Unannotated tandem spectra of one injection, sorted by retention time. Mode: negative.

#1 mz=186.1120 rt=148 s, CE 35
{"mz": [97.0643, 123.0799, 125.0593, 125.0955, 126.0985, 142.1221, 168.1013, 186.1120], "rel": [68, 30, 23, 1000, 32, 66, 46, 738]}

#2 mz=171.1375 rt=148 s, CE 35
{"mz": [58.0282, 72.9916, 79.9557, 82.9944, 83.0485, 96.9584, 101.0590, 107.0487, 109.0641, 111.0800, 112.0024, 124.0750, 126.9845, 127.0748, 127.1109, 128.0491, 130.0857, 144.0437, 153.0906, 153.1017, 154.0852, 171.1375], "rel": [17, 15, 45, 47, 23, 135, 23, 31, 23, 83, 14, 14, 14, 102, 32, 14, 22, 54, 16, 114, 20, 1000]}

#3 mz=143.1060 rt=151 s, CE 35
{"mz": [57.0331, 59.0123, 73.0279, 99.0438, 99.0800, 125.0593, 143.1061], "rel": [5, 5, 5, 7, 7, 6, 1000]}

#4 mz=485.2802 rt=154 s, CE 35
{"mz": [53.9184, 53.9213, 485.2803], "rel": [11, 49, 1000]}

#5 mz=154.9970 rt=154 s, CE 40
{"mz": [67.0174, 68.0207, 81.0206, 111.0072, 111.0184, 111.0431, 111.0798, 154.9981], "rel": [1000, 25, 25, 487, 102, 39, 27, 31]}

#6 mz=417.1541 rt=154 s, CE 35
{"mz": [135.0434], "rel": [1000]}

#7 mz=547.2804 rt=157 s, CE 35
{"mz": [53.9214, 485.2804], "rel": [48, 1000]}

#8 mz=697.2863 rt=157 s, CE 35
{"mz": [60.9916, 78.9575, 297.1232, 367.1681, 485.2812, 486.2848], "rel": [1000, 23, 35, 29, 74, 49]}

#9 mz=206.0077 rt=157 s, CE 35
{"mz": [73.0278, 78.9572, 79.9557, 80.9636, 98.0230, 101.0231, 101.0593, 118.0283, 119.0236, 121.9898, 134.0340, 135.0184, 148.0966, 148.9996, 162.0180, 162.0551, 163.0224, 166.0527, 178.0141, 183.9998, 189.0051, 206.0080], "rel": [69, 29, 75, 41, 71, 27, 24, 32, 223, 115, 36, 64, 72, 164, 1000, 45, 32, 896, 28, 64, 63, 142]}

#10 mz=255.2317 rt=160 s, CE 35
{"mz": [255.1251, 255.2318], "rel": [13, 1000]}

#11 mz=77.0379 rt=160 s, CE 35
{"mz": [50.6445, 59.9839, 67.2895, 68.8476, 74.3747], "rel": [879, 797, 1000, 887, 748]}

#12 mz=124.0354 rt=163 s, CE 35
{"mz": [63.0846, 68.0569, 76.0359, 81.0329, 83.9194, 94.0362, 96.9584, 124.0357], "rel": [47, 52, 53, 68, 56, 51, 234, 1000]}

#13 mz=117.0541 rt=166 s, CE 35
{"mz": [59.0123, 60.9916, 71.0487, 73.0279, 85.0279, 117.0541], "rel": [1000, 41, 125, 116, 29, 528]}

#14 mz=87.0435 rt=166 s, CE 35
{"mz": [87.0070, 87.0189, 87.0436, 87.0655], "rel": [6, 11, 1000, 22]}

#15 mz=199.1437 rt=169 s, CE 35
{"mz": [58.9923, 68.9942, 97.9992, 111.0799, 116.0701, 128.9951, 129.0908, 146.9860, 155.0698, 155.1060, 181.1330, 182.1365], "rel": [70, 85, 177, 48, 22, 288, 26, 44, 78, 40, 1000, 43]}

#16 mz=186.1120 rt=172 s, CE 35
{"mz": [97.0643, 123.0798, 125.0955, 126.0989, 142.1220, 168.1009, 186.1120], "rel": [72, 22, 1000, 30, 78, 31, 729]}

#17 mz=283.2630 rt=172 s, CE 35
{"mz": [135.0435, 283.2631], "rel": [6, 1000]}

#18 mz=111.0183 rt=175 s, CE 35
{"mz": [59.9116, 59.9335, 67.0174, 68.0126, 69.0330, 111.0184], "rel": [10, 10, 162, 88, 34, 1000]}

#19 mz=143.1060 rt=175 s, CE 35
{"mz": [57.0330, 59.0123, 71.0486, 72.0599, 78.9985, 85.0281, 87.0068, 95.0153, 97.0642, 99.0433, 99.0799, 99.9238, 100.0382, 115.0384, 135.8804, 143.1060], "rel": [13, 7, 7, 5, 14, 8, 6, 5, 10, 32, 11, 8, 9, 6, 6, 1000]}

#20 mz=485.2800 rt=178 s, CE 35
{"mz": [53.9186, 53.9215, 469.2489, 485.2804], "rel": [15, 44, 6, 1000]}

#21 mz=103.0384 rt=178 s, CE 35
{"mz": [57.0331, 59.0123, 60.0075, 85.0279, 101.0227, 103.0384], "rel": [535, 30, 24, 22, 30, 1000]}

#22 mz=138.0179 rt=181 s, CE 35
{"mz": [65.9970, 67.0004, 94.0282, 95.0317, 111.9361, 123.0312, 138.0179], "rel": [40, 48, 1000, 31, 43, 25, 309]}

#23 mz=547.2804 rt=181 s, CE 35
{"mz": [53.9213, 485.2804], "rel": [49, 1000]}

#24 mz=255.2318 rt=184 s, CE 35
{"mz": [255.1076, 255.1340, 255.2317, 255.2785, 255.2857], "rel": [6, 8, 1000, 5, 8]}

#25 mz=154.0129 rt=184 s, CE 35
{"mz": [65.9972, 66.0334, 67.0174, 67.0367, 70.0280, 71.9268, 81.0203, 82.9594, 83.0123, 83.0485, 97.9993, 111.0073, 111.0184, 111.0434, 111.0797, 113.0592, 121.0472, 129.0908, 138.0054, 140.0417, 150.1178], "rel": [42, 62, 411, 87, 39, 37, 110, 79, 84, 44, 1000, 648, 722, 106, 227, 66, 39, 58, 42, 57, 45]}

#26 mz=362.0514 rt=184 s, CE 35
{"mz": [61.9868, 75.9891, 80.9636, 80.9729, 112.0313, 117.1340, 133.9902, 151.0156, 330.6876], "rel": [75, 55, 404, 86, 60, 60, 1000, 309, 72]}

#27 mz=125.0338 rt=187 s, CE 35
{"mz": [54.9822, 62.9625, 69.0325, 78.9572, 81.0324, 96.9589, 112.0611, 120.0014, 125.0339], "rel": [226, 421, 251, 469, 278, 225, 264, 244, 1000]}

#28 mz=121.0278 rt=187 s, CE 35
{"mz": [72.9704, 77.0379, 93.0331, 121.0279], "rel": [14, 52, 45, 1000]}

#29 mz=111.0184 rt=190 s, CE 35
{"mz": [68.9942, 69.0330, 94.0649, 96.0076], "rel": [1000, 414, 46, 138]}

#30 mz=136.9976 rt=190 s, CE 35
{"mz": [65.0130, 65.9970, 79.9557, 93.0078, 93.0331, 93.0443, 94.0282, 111.9358, 136.9978], "rel": [46, 1000, 39, 44, 52, 118, 563, 34, 740]}

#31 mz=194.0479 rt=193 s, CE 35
{"mz": [109.0386, 109.9980, 110.0233, 121.0275, 138.0017, 153.0037, 153.0289, 153.0536, 177.1267, 179.0081], "rel": [98, 801, 155, 133, 193, 494, 1000, 132, 102, 137]}

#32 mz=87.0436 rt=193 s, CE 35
{"mz": [59.0123, 87.0436], "rel": [9, 1000]}

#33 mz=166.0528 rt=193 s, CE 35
{"mz": [60.9971, 69.0328, 73.9933, 78.9572, 81.0328, 81.9515, 81.9597, 83.0006, 83.0119, 95.0119, 96.0437, 96.9584, 97.0275, 124.0382, 125.0336, 125.0586, 125.0953, 150.9866, 151.0003], "rel": [70, 187, 71, 101, 165, 1000, 165, 80, 93, 68, 89, 100, 177, 95, 250, 148, 113, 312, 80]}

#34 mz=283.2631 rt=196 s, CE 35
{"mz": [283.1337, 283.1995, 283.2109, 283.2630, 283.3298], "rel": [11, 9, 5, 1000, 7]}

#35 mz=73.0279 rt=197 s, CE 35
{"mz": [73.0279], "rel": [1000]}

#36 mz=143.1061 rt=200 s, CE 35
{"mz": [57.0330, 59.0120, 71.0122, 72.0074, 73.0278, 78.9986, 83.0483, 87.0070, 92.9931, 99.0071, 99.0434, 99.0798, 99.9243, 100.0104, 100.0389, 125.0596, 143.1060], "rel": [5, 6, 34, 8, 9, 13, 6, 7, 6, 191, 25, 7, 6, 8, 8, 10, 1000]}

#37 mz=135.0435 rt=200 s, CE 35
{"mz": [65.0132, 65.9972, 79.9558, 80.9635, 81.9634, 82.9597, 82.9683, 90.9698, 91.0287, 91.0541, 92.0240, 92.0490, 107.0489, 108.0203, 108.0378, 109.9404, 135.0438], "rel": [169, 129, 122, 394, 40, 229, 45, 118, 210, 167, 202, 522, 77, 78, 51, 1000, 962]}

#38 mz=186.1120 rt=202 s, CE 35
{"mz": [87.0435, 97.0641, 115.9601, 123.0795, 125.0583, 125.0955, 126.0989, 142.1223, 143.1063, 168.1012, 169.0854, 186.1121], "rel": [68, 61, 26, 23, 25, 1000, 39, 75, 112, 30, 27, 744]}

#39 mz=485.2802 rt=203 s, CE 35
{"mz": [53.9185, 53.9214, 88.0387, 146.0806, 218.1018, 469.2503, 485.2806], "rel": [11, 47, 24, 10, 13, 8, 1000]}

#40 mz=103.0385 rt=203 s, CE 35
{"mz": [57.0331, 59.0124, 60.0075, 85.0278, 101.0226, 103.0384], "rel": [489, 159, 38, 30, 17, 1000]}

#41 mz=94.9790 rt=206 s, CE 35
{"mz": [76.9685, 94.9790], "rel": [1000, 743]}

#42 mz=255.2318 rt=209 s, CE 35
{"mz": [255.1297, 255.2317, 255.2884, 255.3484], "rel": [10, 1000, 13, 10]}

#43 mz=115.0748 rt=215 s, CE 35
{"mz": [51.9600, 59.0124, 68.9940, 71.0123, 71.0487, 97.0278, 98.0236, 115.0748], "rel": [23, 96, 62, 852, 471, 97, 27, 1000]}

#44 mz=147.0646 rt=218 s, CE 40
{"mz": [54.0278, 57.0331, 59.0124, 71.0487, 73.0278, 77.9350, 85.0278, 87.0072, 101.0592, 147.0649], "rel": [79, 114, 1000, 147, 106, 110, 266, 314, 761, 886]}

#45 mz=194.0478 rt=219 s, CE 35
{"mz": [51.9601, 61.9868, 66.0336, 78.9574, 79.9559, 80.9634, 82.9595, 106.9790, 109.0389, 124.0059, 135.0183, 138.0016, 152.0008, 152.0334, 153.0291, 160.8919, 160.9686], "rel": [48, 116, 89, 66, 194, 131, 88, 168, 347, 1000, 108, 202, 660, 89, 474, 71, 70]}

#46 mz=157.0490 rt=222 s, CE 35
{"mz": [57.0330, 59.0123, 60.9916, 70.0282, 71.0122, 72.0439, 73.0280, 74.0232, 85.0279, 85.0642, 88.0388, 97.0277, 97.0646, 98.0230, 113.0595, 113.0960, 115.0386, 115.0749, 116.0336, 116.0703], "rel": [34, 45, 93, 161, 35, 53, 44, 1000, 55, 30, 83, 52, 55, 256, 56, 77, 58, 99, 316, 57]}

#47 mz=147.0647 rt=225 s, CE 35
{"mz": [58.0282, 59.0122, 63.9608, 63.9635, 75.0070, 78.9575, 79.9556, 121.0278], "rel": [169, 113, 268, 54, 114, 1000, 149, 124]}

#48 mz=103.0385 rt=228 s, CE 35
{"mz": [57.0331, 59.0124, 103.0384], "rel": [27, 1000, 273]}

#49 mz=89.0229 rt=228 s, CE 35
{"mz": [71.0123, 87.0070, 89.0228], "rel": [30, 17, 1000]}

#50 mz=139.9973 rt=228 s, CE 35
{"mz": [68.0126, 68.9967, 70.0001, 96.0075, 112.0026, 139.9973], "rel": [279, 1000, 33, 198, 28, 729]}

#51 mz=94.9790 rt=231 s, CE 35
{"mz": [62.9626, 76.9684, 94.9790], "rel": [142, 1000, 758]}

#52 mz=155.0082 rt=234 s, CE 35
{"mz": [67.0286, 93.0334, 97.9999, 111.0185, 111.0434, 111.0802, 114.1383, 155.0090], "rel": [639, 54, 37, 1000, 39, 56, 32, 82]}

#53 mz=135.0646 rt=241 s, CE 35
{"mz": [55.0175, 69.0330, 71.0122, 85.0279, 87.0436, 88.0470, 109.9405, 135.0646], "rel": [59, 99, 81, 164, 1000, 28, 40, 148]}

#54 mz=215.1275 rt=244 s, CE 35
{"mz": [59.0123, 71.0125, 72.0075, 73.0280, 78.9939, 81.0877, 93.0673, 113.8748, 141.8744, 144.0287, 153.0763, 153.1269, 166.0525, 171.1013, 171.1376, 197.1169, 215.1276], "rel": [23, 22, 28, 18, 34, 13, 14, 15, 14, 145, 17, 606, 115, 38, 18, 648, 1000]}

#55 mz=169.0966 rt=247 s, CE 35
{"mz": [71.0125, 72.1062, 81.9515, 82.0280, 82.0460, 83.0233, 97.0281, 98.0231, 99.0434, 125.0340, 125.0957, 126.0295, 140.0703, 142.1223, 152.0089, 169.0967], "rel": [66, 25, 32, 79, 21, 41, 37, 43, 52, 310, 250, 38, 28, 32, 81, 1000]}

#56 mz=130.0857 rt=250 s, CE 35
{"mz": [58.0283, 69.0328, 85.0641, 87.0434, 88.0388, 130.0857], "rel": [13, 6, 9, 16, 98, 1000]}

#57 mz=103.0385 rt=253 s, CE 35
{"mz": [57.0331, 59.0123, 73.0279, 103.0384], "rel": [25, 1000, 529, 351]}

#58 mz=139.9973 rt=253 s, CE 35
{"mz": [68.0126, 68.9967, 70.0000, 73.0278, 96.0075, 96.0439, 112.0025, 139.9973], "rel": [257, 1000, 28, 46, 174, 23, 23, 749]}

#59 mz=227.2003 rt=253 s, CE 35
{"mz": [54.8952, 73.0279, 82.9923, 91.0293, 92.0329, 93.9506, 101.1164, 111.0184, 114.8435, 139.1114, 151.9993, 155.0649, 183.1016, 183.1389, 227.2005], "rel": [9, 15, 9, 20, 35, 10, 10, 18, 10, 23, 16, 13, 16, 20, 1000]}

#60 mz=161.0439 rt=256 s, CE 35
{"mz": [72.0076, 73.0279, 75.0072, 80.9636, 89.0230, 96.9646, 101.0225, 119.0239, 119.0487, 120.0440, 136.0055, 145.0490, 147.0437], "rel": [295, 28, 43, 20, 37, 29, 23, 47, 23, 146, 51, 21, 1000]}

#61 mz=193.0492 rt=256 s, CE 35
{"mz": [59.0124, 65.9274, 78.9570, 79.9559, 106.9791, 110.0706, 123.0060, 124.0056, 151.0502, 152.0008, 154.0607, 177.0211], "rel": [1000, 63, 95, 127, 135, 321, 65, 427, 78, 273, 128, 258]}

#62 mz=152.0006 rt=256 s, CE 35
{"mz": [79.9557, 80.9636, 88.0388, 106.9792, 108.0437, 109.0393, 149.9856, 152.0008], "rel": [158, 57, 25, 173, 9, 23, 7, 1000]}

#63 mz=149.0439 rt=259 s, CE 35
{"mz": [58.0283, 59.0125, 63.9609, 72.9916, 74.0231, 75.0072, 78.9576, 79.9559, 119.9671, 121.0278, 149.0442], "rel": [85, 63, 236, 122, 62, 1000, 149, 70, 63, 82, 700]}

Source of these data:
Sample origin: Mus musculus
Instrument: Thermo Q Exactive Orbitrap
Study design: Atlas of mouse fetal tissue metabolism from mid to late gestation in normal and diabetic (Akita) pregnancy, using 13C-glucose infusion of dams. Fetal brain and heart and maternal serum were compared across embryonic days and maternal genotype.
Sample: health: diabetic pregnancy (hyperglycemic); time: embryonic day 10; treatment: 13C-glucose infusion of dam for 3 hours; material: fetal heart; genotype: Akita diabetic dam
Dataset: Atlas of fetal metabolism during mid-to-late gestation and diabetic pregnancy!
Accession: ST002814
